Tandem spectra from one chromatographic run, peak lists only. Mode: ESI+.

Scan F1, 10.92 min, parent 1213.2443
#m/z Intensity
430.890 38
467.110 38
541.116 155
542.120 76
543.132 69
581.118 62
583.095 41
615.144 81
616.150 43
1077.261 862
1077.977 37
1078.093 54
1078.265 1000
1079.029 44
1079.095 59
1079.267 892
1080.084 39
1080.261 541
1081.068 39
1081.195 85
1081.261 237
1082.277 60

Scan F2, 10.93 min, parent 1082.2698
#m/z Intensity
226.946 20
1077.261 111
1078.073 34
1078.268 592
1078.883 17
1078.946 22
1079.013 25
1079.266 1000
1079.996 22
1080.265 843
1082.271 193

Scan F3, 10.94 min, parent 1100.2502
#m/z Intensity
211.020 82
226.941 122
430.918 82
467.102 322
468.091 86
508.097 82
541.119 1000
542.121 413
543.024 96
543.077 126
543.124 194
544.119 92
581.110 186
582.113 91
583.104 106
615.139 462
616.053 101
616.146 100
617.143 138
655.110 105
689.156 146
690.153 104

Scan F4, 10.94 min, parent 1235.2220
#m/z Intensity
226.951 119
467.101 224
468.049 83
468.090 84
507.091 132
541.122 1000
542.054 114
542.127 452
543.110 332
544.113 87
581.117 384
582.103 154
583.117 177
615.127 207
616.131 223
617.134 154
624.835 85
655.121 203
656.144 94
689.159 85
690.162 81
691.174 68

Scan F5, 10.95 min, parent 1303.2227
#m/z Intensity
226.954 124
362.926 66
467.083 152
467.110 180
541.123 1000
542.118 664
543.083 68
543.122 219
544.126 113
581.120 233
582.100 126
583.107 81
603.112 85
604.097 90
615.139 309
616.150 120
617.145 152
655.140 116
656.144 76
677.103 141
689.156 130
692.823 75

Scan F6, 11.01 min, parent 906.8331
#m/z Intensity
158.965 100
162.048 19
226.950 1000
227.939 18
228.947 19
261.042 16
270.955 22
294.939 151
298.031 35
298.953 17
355.075 17
362.928 314
363.914 27
430.828 16
430.916 267
495.284 17
498.894 80
566.881 24
634.875 26
702.868 20
903.755 16
904.754 17

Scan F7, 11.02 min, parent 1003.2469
#m/z Intensity
134.977 40
135.003 28
158.963 65
216.919 40
226.953 321
227.041 27
239.098 63
256.967 33
270.987 89
294.941 54
299.066 36
312.037 31
336.921 30
356.070 35
362.925 77
430.917 174
495.260 45
498.893 42
562.276 28
610.887 29
634.851 31
1003.247 1000

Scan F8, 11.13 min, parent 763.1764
#m/z Intensity
147.063 51
149.045 44
158.966 99
167.053 91
216.921 138
225.041 84
226.950 252
227.030 53
239.097 116
241.086 67
285.007 45
299.059 185
300.059 70
301.056 133
302.054 42
359.015 96
360.030 55
361.038 63
415.035 42
494.283 49
630.575 77
763.178 1000

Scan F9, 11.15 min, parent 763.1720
#m/z Intensity
158.956 51
167.059 169
216.920 94
225.041 113
226.050 50
226.952 348
227.041 49
239.096 111
240.100 70
241.093 67
270.979 50
299.064 186
300.062 108
301.062 108
346.973 49
352.899 77
359.026 152
360.030 54
361.032 75
416.039 55
504.102 61
763.181 1000

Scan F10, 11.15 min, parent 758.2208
#m/z Intensity
158.966 97
167.055 530
216.920 147
221.087 80
225.045 205
226.951 283
239.094 393
240.098 112
281.051 130
298.997 77
299.060 1000
300.057 226
301.060 124
344.975 95
355.067 140
356.069 112
359.026 503
360.024 155
361.025 99
415.035 198
429.072 88
431.084 98

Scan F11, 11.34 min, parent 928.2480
#m/z Intensity
158.965 169
167.060 38
200.951 87
226.956 349
227.958 53
244.985 36
269.991 43
270.967 90
317.899 44
352.913 43
356.076 50
357.069 80
361.961 58
362.934 98
363.926 60
364.901 39
387.004 41
420.883 53
446.110 37
452.843 38
926.235 47
928.254 1000

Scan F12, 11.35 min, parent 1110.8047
#m/z Intensity
158.969 126
226.950 938
270.966 76
294.935 226
362.924 505
363.936 83
430.910 1000
431.925 114
498.904 367
566.889 451
634.876 176
702.839 96
702.882 115
770.836 107
971.246 143
972.179 83
972.261 182
973.150 62
973.273 171
974.190 68
975.237 64
975.276 75

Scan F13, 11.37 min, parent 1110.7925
#m/z Intensity
158.961 111
226.951 1000
294.937 155
362.857 76
362.926 699
430.820 71
430.911 874
431.905 161
498.795 63
498.906 330
566.765 64
566.881 293
634.871 129
702.873 184
770.854 144
838.853 81
971.278 162
972.265 233
973.223 166
973.299 153
974.280 151
975.210 64

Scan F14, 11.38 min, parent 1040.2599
#m/z Intensity
158.964 123
226.950 1000
294.943 116
362.861 81
362.927 664
401.097 85
430.851 107
430.912 693
467.100 128
475.077 72
475.125 383
476.128 169
498.898 262
541.121 172
549.147 121
566.879 210
615.124 106
634.870 102
971.271 310
972.281 194
973.268 218
974.269 88

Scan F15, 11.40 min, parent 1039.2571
#m/z Intensity
158.966 251
226.950 1000
270.971 108
294.936 151
362.925 822
430.850 85
430.914 715
475.119 302
476.127 155
498.901 201
541.118 255
543.091 122
549.147 92
566.884 128
634.868 143
702.860 96
971.245 180
971.294 224
972.211 180
972.272 354
973.245 217
974.267 90

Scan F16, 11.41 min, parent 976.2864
#m/z Intensity
158.961 61
226.909 58
226.951 676
294.935 167
362.877 169
362.924 654
430.830 63
430.914 1000
431.906 86
432.925 95
472.883 61
498.897 563
499.908 83
566.895 413
634.857 166
634.897 135
702.857 200
770.885 69
972.267 400
973.278 721
974.279 446
976.284 91

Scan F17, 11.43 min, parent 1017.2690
#m/z Intensity
200.962 58
226.952 355
237.079 62
270.968 178
299.047 120
300.057 55
336.907 88
355.070 125
358.066 55
359.034 109
362.914 72
373.061 71
373.092 55
404.879 58
404.911 148
429.092 82
430.921 63
472.902 150
474.936 78
540.933 59
608.876 59
1017.266 1000

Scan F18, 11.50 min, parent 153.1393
#m/z Intensity
96.083 103
98.084 54
124.102 36
125.108 77
128.061 33
153.140 1000

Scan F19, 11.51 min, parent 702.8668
#m/z Intensity
158.965 182
162.053 11
226.951 1000
227.953 32
228.959 22
294.936 35
362.929 102
430.915 18

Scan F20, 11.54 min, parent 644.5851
#m/z Intensity
135.007 79
218.153 67
218.923 56
226.950 169
264.269 123
304.972 69
308.947 59
373.069 72
373.234 60
510.270 88
511.047 54
511.196 53
511.294 57
644.594 1000

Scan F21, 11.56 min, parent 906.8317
#m/z Intensity
158.964 97
216.923 28
226.890 28
226.952 1000
227.963 48
228.958 28
244.960 20
294.937 235
362.839 34
362.925 364
363.935 53
364.913 18
422.891 22
428.931 19
429.092 21
430.842 37
430.915 365
431.924 58
498.806 22
498.902 170
566.893 41
634.881 20

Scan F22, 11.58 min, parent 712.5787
#m/z Intensity
134.993 34
158.964 122
176.066 50
226.929 36
226.960 101
306.897 37
306.995 42
498.226 34
510.288 81
644.434 35
644.595 1000
645.489 40
645.596 459
646.267 36
646.587 79

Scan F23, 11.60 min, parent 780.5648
#m/z Intensity
135.004 104
158.964 151
176.063 74
200.949 72
226.912 93
226.949 309
261.987 63
304.988 52
510.259 164
511.270 81
644.599 1000
645.475 55
645.574 538
646.595 115
647.614 54

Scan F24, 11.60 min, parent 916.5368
#m/z Intensity
135.003 48
158.965 443
165.051 38
200.951 51
216.918 37
226.950 1000
227.950 49
270.976 74
294.925 46
338.063 34
362.923 91
430.901 37
448.036 37
510.159 35
510.265 42
510.294 38
511.955 35
573.010 33
644.461 33
644.593 137
645.580 42
646.288 35

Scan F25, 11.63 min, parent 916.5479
#m/z Intensity
158.964 340
200.951 35
226.951 1000
294.932 55
308.970 32
362.917 61
369.872 31
379.920 40
392.327 33
404.925 46
430.857 31
510.284 42
516.897 36
644.529 47
644.582 102
645.608 51
646.244 31
914.205 39

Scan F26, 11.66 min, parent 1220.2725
#m/z Intensity
467.097 380
468.104 136
469.104 212
541.119 1000
542.114 462
543.114 442
544.110 134
581.115 154
615.139 433
616.134 217
617.122 192
655.127 457
656.074 133
656.121 209
657.112 189
729.159 218
1151.236 335
1151.297 369
1152.276 416
1153.285 498
1154.291 258
1155.269 140

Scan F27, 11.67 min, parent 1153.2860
#m/z Intensity
226.952 18
239.098 12
285.012 11
299.067 12
355.075 43
356.070 27
357.066 27
359.024 16
360.020 12
361.028 14
371.102 31
372.095 18
373.099 30
429.095 14
430.084 11
431.084 15
447.126 14
1150.852 12
1150.936 17
1150.980 21
1151.284 866
1153.284 1000

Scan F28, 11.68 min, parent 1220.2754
#m/z Intensity
285.039 135
467.098 303
468.103 150
541.122 1000
542.120 536
543.119 390
544.126 130
581.119 181
582.115 91
615.142 362
616.139 194
617.137 113
655.130 398
656.131 216
657.127 118
689.164 105
729.154 158
1151.293 395
1152.288 449
1153.276 389
1154.280 247
1155.278 121

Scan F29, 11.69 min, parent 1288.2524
#m/z Intensity
467.130 44
541.063 53
541.130 130
542.079 82
542.118 66
543.126 95
615.148 83
655.136 53
656.135 43
657.126 60
658.125 57
1151.076 43
1151.155 158
1151.291 845
1152.290 893
1153.161 149
1153.290 1000
1154.284 729
1155.148 48
1155.297 364
1156.294 162
1157.280 47

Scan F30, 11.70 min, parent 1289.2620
#m/z Intensity
467.090 50
541.117 177
542.127 72
543.113 63
544.132 45
566.899 53
581.122 47
615.148 77
616.144 94
617.128 38
655.135 42
1151.298 684
1152.055 38
1152.293 701
1153.288 1000
1154.078 80
1154.287 493
1155.206 90
1155.291 274
1156.292 204
1157.209 49
1157.297 65

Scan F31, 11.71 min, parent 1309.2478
#m/z Intensity
211.010 74
467.101 245
468.091 77
507.092 83
541.054 161
541.121 1000
542.128 336
543.123 184
581.121 179
582.129 99
615.137 335
616.142 183
617.134 133
655.047 94
655.134 424
656.130 207
657.130 225
690.149 86
729.159 130
730.097 96
730.175 82
731.155 116

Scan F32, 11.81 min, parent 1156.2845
#m/z Intensity
226.951 123
362.931 56
430.919 44
437.180 28
472.918 37
474.930 35
475.948 28
498.854 39
542.923 52
566.878 28
608.868 34
610.915 62
678.915 42
1151.286 211
1151.977 33
1152.133 66
1152.282 553
1152.880 34
1153.288 1000
1154.069 74
1154.291 778
1156.281 292

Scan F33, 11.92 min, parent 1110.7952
#m/z Intensity
158.953 44
226.953 1000
227.958 69
270.980 50
294.939 301
298.022 47
299.062 49
362.874 63
362.925 523
363.875 39
391.907 38
430.799 39
430.916 809
431.915 105
498.884 349
499.911 70
501.988 57
566.901 268
634.875 83
646.258 42
702.857 92
770.858 103

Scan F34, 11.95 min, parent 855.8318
#m/z Intensity
107.955 61
109.930 62
135.004 94
158.966 144
174.953 85
176.067 116
200.955 142
226.951 1000
243.942 254
244.975 55
270.977 77
294.917 62
311.919 60
311.942 60
312.040 106
336.938 54
362.918 115
378.907 69
379.926 67
430.911 84
447.859 55
447.912 84

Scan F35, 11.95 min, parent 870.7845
#m/z Intensity
132.986 45
158.970 179
226.948 1000
243.946 87
256.950 51
270.971 94
292.956 40
294.939 96
340.987 44
362.922 270
404.888 44
430.908 155
442.870 40
460.879 47
463.197 52
464.929 42
465.009 65
498.906 69

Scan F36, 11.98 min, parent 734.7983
#m/z Intensity
135.008 81
158.965 284
184.830 44
191.032 46
191.078 58
200.954 48
226.950 1000
256.950 58
258.958 67
268.972 62
270.927 51
270.971 47
294.935 46
306.984 44
322.978 69
324.897 48
326.947 44
362.911 47
362.934 68
392.885 66
430.915 103
494.267 47

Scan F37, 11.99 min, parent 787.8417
#m/z Intensity
158.965 274
175.950 66
176.064 108
200.958 127
226.951 1000
243.938 277
270.970 63
280.993 65
294.935 48
308.945 50
311.929 62
312.037 77
362.914 118
362.941 81
363.937 55
379.924 110
382.996 55
416.974 52
447.890 76
448.009 48
513.961 50
593.338 66

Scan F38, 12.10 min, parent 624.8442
#m/z Intensity
135.003 62
158.963 163
200.955 133
216.923 385
218.923 66
226.951 413
227.958 68
264.267 41
284.908 52
289.943 39
352.897 58
393.973 40
415.944 50
475.987 82
477.984 82
478.993 41
540.000 120
541.027 63
557.996 88
621.914 74
622.027 1000
623.040 200

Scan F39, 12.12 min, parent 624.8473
#m/z Intensity
135.004 39
158.962 105
200.959 31
216.883 38
216.926 245
218.920 85
226.953 408
294.937 33
340.359 44
351.949 31
391.934 31
393.978 48
413.972 33
477.965 30
540.001 146
541.000 43
558.017 89
621.842 34
621.892 49
622.030 1000
622.969 52
623.027 180

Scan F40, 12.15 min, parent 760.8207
#m/z Intensity
158.967 210
184.072 259
200.899 49
200.954 316
208.066 41
216.921 494
218.917 87
226.954 1000
243.928 37
268.967 38
270.974 58
284.911 44
291.906 53
294.933 78
336.921 108
352.905 97
354.891 122
362.922 61
420.876 85
422.778 35
690.634 39
691.617 45

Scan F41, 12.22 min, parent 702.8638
#m/z Intensity
158.965 180
159.969 12
184.072 14
226.951 1000
227.955 33
228.956 15
294.935 35
362.925 114
430.915 38

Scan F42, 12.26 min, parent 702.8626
#m/z Intensity
158.965 229
184.074 36
226.872 11
226.951 1000
227.955 27
228.954 19
294.935 34
362.926 111
430.911 45
498.901 11

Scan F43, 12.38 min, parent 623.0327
#m/z Intensity
267.941 55
269.940 69
289.942 97
291.937 65
309.962 67
331.956 160
351.960 117
353.952 55
373.965 73
393.925 99
393.965 219
413.976 104
414.963 55
415.976 143
455.984 193
475.991 216
477.986 391
539.884 58
540.006 891
541.013 140
558.021 327
623.033 1000

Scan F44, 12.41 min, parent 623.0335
#m/z Intensity
204.974 58
289.944 75
291.945 63
329.960 64
331.941 74
331.959 81
351.959 101
353.951 48
373.968 55
393.972 301
413.977 166
415.971 125
455.986 234
457.985 92
475.993 267
476.998 73
477.989 500
540.006 1000
541.003 112
558.014 338
559.026 50
623.033 927

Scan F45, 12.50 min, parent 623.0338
#m/z Intensity
248.979 51
289.949 63
290.927 55
291.943 46
329.957 54
331.950 147
351.960 130
353.954 69
371.967 68
393.971 253
395.969 50
413.978 163
415.972 167
455.989 215
457.986 68
475.993 216
477.989 407
478.995 72
540.005 1000
541.010 148
558.017 345
623.033 958

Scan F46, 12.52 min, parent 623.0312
#m/z Intensity
125.991 61
269.935 54
287.947 74
289.943 67
290.922 53
331.955 121
351.958 96
353.958 56
393.971 217
395.966 47
413.975 129
415.973 133
455.987 200
457.977 62
475.996 188
477.930 64
477.990 418
478.996 58
540.006 1000
541.004 96
558.017 313
623.031 905

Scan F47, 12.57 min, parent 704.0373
#m/z Intensity
184.075 267
416.165 52
565.586 50
602.025 67
622.023 103
644.010 1000
644.988 179
645.025 194
646.025 119
679.978 51

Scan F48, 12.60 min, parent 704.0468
#m/z Intensity
132.981 48
184.073 164
216.963 73
248.872 49
302.904 49
365.836 51
602.033 92
622.016 55
624.187 48
643.842 49
644.013 1000
645.007 135

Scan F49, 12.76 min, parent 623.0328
#m/z Intensity
125.992 48
245.940 45
269.936 52
287.952 42
289.943 60
290.930 50
329.960 44
331.956 115
351.963 110
353.954 45
393.969 223
395.966 54
413.975 146
415.973 136
455.988 188
457.985 61
475.994 217
477.990 420
540.007 1000
541.011 121
558.017 295
623.031 765

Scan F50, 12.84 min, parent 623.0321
#m/z Intensity
269.936 49
287.949 45
289.944 85
291.941 48
331.951 126
333.946 46
351.960 98
353.956 55
373.964 47
393.967 233
395.969 46
413.978 154
415.970 167
455.988 192
457.990 59
475.993 226
477.991 392
478.986 55
540.006 1000
541.009 133
558.015 331
623.030 843

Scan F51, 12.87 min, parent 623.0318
#m/z Intensity
125.992 59
269.936 45
287.951 59
289.944 66
291.940 58
331.954 117
351.961 87
353.953 55
373.964 54
393.971 297
395.966 47
413.977 170
415.975 163
455.986 233
457.981 82
475.994 272
477.989 408
478.986 61
540.008 1000
541.008 136
558.018 370
623.033 945

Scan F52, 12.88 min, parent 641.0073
#m/z Intensity
300.925 246
315.853 201
414.847 198
602.024 1000
622.025 225

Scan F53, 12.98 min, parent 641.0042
#m/z Intensity
320.490 253
582.006 338
601.959 242
602.028 1000

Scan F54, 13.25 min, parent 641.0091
#m/z Intensity
167.053 245
289.851 207
601.986 463
602.033 1000

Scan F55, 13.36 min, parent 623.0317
#m/z Intensity
287.947 52
289.944 66
290.932 57
291.942 48
331.954 125
333.951 50
351.962 103
353.957 60
373.966 56
393.968 240
395.969 51
413.977 172
415.972 157
455.988 231
457.984 78
475.994 263
477.989 405
540.006 1000
541.009 102
558.017 341
559.023 59
623.032 960

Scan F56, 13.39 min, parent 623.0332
#m/z Intensity
269.934 53
289.940 65
290.929 55
291.938 61
331.954 135
333.949 51
351.959 98
373.963 52
393.972 253
395.966 52
413.976 134
414.976 42
415.972 146
455.989 198
457.982 71
475.994 227
477.989 434
478.987 64
540.007 1000
541.011 125
558.016 333
623.032 951

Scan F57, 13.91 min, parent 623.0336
#m/z Intensity
125.992 46
269.940 46
287.947 66
289.943 93
291.936 50
331.954 112
351.962 92
353.958 61
373.965 48
393.972 255
395.967 64
413.975 164
415.971 159
455.988 233
457.981 75
475.994 258
477.990 387
478.984 53
540.006 1000
541.008 119
558.020 331
623.032 923

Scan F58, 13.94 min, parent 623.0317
#m/z Intensity
125.991 45
269.939 56
289.943 66
290.927 55
291.940 45
311.946 59
329.960 53
331.953 127
351.959 106
353.955 48
373.963 46
393.970 255
413.976 148
415.974 162
455.987 186
457.983 63
475.992 223
477.987 403
540.007 1000
541.010 118
558.016 343
623.031 908

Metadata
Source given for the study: animalia
Instrument: maXis
Preparation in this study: Bile extracts, positive mode LC-MS/MS on a Bruker maXis instrument.
This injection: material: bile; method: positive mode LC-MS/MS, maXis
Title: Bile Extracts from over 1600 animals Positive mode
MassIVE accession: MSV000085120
